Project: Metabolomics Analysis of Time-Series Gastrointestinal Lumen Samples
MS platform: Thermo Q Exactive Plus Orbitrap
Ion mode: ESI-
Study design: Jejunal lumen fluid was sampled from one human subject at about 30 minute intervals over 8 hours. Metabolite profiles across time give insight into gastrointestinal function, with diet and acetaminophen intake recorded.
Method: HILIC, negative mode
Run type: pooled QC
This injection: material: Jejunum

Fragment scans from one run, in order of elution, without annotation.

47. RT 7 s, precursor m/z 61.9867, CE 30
strong (>30%): 61.987

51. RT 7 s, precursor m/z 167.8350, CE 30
strong (>30%): 132.866
medium (5-30%): 167.835

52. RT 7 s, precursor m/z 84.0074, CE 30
strong (>30%): 65.986 61.305 69.049

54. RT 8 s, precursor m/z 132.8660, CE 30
strong (>30%): 132.866
weak (<5%): 115.855 68.233 80.386 59.557

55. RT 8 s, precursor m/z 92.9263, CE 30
strong (>30%): 92.926
medium (5-30%): 88.766 65.664 54.289 51.154

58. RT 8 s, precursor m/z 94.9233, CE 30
strong (>30%): 94.923
medium (5-30%): 76.968 69.884

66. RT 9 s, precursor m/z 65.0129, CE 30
strong (>30%): 65.013
weak (<5%): 59.026 56.621

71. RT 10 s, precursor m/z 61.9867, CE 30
strong (>30%): 61.987

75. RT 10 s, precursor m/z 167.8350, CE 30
strong (>30%): 132.866
medium (5-30%): 167.835

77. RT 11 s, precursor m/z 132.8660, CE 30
strong (>30%): 132.866
weak (<5%): 68.802 73.576

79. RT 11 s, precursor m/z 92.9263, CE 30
strong (>30%): 92.926
medium (5-30%): 65.013 58.943

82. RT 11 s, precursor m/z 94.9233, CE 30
strong (>30%): 94.923
medium (5-30%): 76.969
